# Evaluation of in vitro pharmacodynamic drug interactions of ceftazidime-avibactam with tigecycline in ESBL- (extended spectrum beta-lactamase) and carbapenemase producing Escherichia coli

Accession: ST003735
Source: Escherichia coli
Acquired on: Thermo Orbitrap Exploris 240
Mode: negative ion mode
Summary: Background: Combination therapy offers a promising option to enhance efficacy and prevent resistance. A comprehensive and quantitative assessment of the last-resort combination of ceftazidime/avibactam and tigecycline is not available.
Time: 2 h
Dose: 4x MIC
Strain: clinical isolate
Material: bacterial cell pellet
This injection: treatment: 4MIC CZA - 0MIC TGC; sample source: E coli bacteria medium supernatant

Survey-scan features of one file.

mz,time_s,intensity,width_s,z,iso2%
132.8680,300,7.4e5,6,-,-
106.0412,300,3.9e5,3,-,-
305.9558,300,3.8e5,12,1,60
303.9588,300,3.1e5,12,-,-
346.0272,300,1.5e5,16,-,-
423.1819,300,6.9e4,9,-,-
146.9661,301,2.2e6,4,-,-
357.1754,301,8.4e4,59,-,-
271.0434,301,8.2e4,12,-,-
278.0006,301,7.8e4,24,-,-
141.0171,302,1.6e6,4,-,-
255.2297,302,7.6e4,11,-,-
61.0181,303,2.2e6,12,-,-
295.2643,303,1.1e5,136,-,-
290.0995,303,8.1e4,8,-,-
170.8334,304,1.1e6,11,-,-
168.8364,304,6.8e5,28,-,-
227.1039,304,2.9e5,8,1,-
170.0943,305,2.9e5,4,-,-
123.9022,305,1.8e5,54,-,-
179.0383,305,1.2e5,8,-,-
176.8263,305,8.5e4,7,-,-
61.0182,307,2.1e6,3,-,-
141.0170,308,1.8e6,10,-,-
277.1228,308,1.2e5,9,1,-
73.0295,309,6.8e5,20,-,-
146.9661,310,2.0e6,3,-,-
132.8680,310,6.4e5,3,-,-
243.0623,310,3.9e5,6,1,-
176.8262,310,8.4e4,5,-,-
232.1191,310,6.7e4,7,-,-
136.8633,310,1.6e5,4,-,-
330.1858,310,6.1e4,13,-,-
61.9890,311,1.1e5,4,-,-
306.0580,311,5.7e4,7,-,-
130.0874,312,1.9e6,4,-,-
146.9660,314,2.0e6,8,-,-
136.1013,314,4.8e5,4,-,-
136.8633,314,1.8e5,6,-,-
132.8680,314,6.2e5,7,-,-
297.1982,314,1.8e5,7,-,-
279.1162,314,1.6e5,9,-,-
223.7985,314,1.2e5,26,-,-
316.0787,314,1.1e5,7,-,-
290.1811,314,7.1e4,7,-,-
357.2073,314,5.8e4,7,-,-
219.1076,315,6.8e5,9,-,-
235.0816,315,2.0e5,11,-,-
343.1659,315,1.5e5,9,-,-
212.0905,315,1.4e5,9,-,-
313.1723,315,8.2e4,6,-,-
313.9311,315,6.3e4,31,-,-
61.0181,315,2.1e6,7,-,-
106.0411,316,3.0e5,3,-,-
221.8006,316,1.1e5,14,-,-
272.9684,316,1.1e5,12,-,-
270.9714,316,1.1e5,11,-,-
295.0937,316,1.0e5,10,-,-
137.1016,316,9.3e4,9,-,-
176.8262,316,8.9e4,6,-,-
225.7959,316,7.6e4,26,-,-
137.1270,316,5.7e4,7,-,-
222.0822,317,1.9e5,11,-,-
255.2297,317,6.1e4,7,-,-
137.1082,317,6.1e4,6,-,-
141.0170,320,1.9e6,4,-,-
179.0382,320,1.1e5,17,-,-
136.8633,321,1.6e5,5,-,-
146.9660,323,2.0e6,7,-,-
172.8321,323,2.2e5,22,-,-
136.8633,323,1.7e5,8,-,-
137.1046,324,2.2e6,4,-,-
141.0170,324,1.9e6,6,-,-
156.9910,325,4.6e5,6,-,-
61.0181,325,2.1e6,4,-,-
198.8533,327,9.2e4,11,-,-
132.8680,328,5.8e5,4,-,-
168.8364,329,1.7e6,13,-,-
122.0249,329,3.1e5,4,-,-
176.8262,329,2.0e5,14,-,-
61.0181,330,2.1e6,5,-,-
197.8523,330,1.8e6,29,1,1
174.8291,330,5.6e5,18,-,-
171.8344,330,1.4e5,18,-,-
179.0382,330,9.4e4,4,-,-
242.0784,330,7.7e4,7,-,-
207.0024,330,5.9e4,7,-,-
244.8973,330,6.0e4,17,-,-
146.9661,331,1.9e6,4,-,-
180.9237,331,1.8e5,24,-,-
132.8679,332,5.9e5,5,-,-
182.9216,332,7.3e4,20,-,-
168.8364,333,1.9e6,3,-,-
156.9910,333,4.7e5,4,-,-
337.0892,333,1.5e5,8,-,-
179.0382,333,9.6e4,4,-,-
73.0296,334,5.6e5,4,-,-
274.0933,334,2.6e5,7,1,-
136.8633,335,1.5e5,7,-,-
146.9660,335,2.0e6,6,-,-
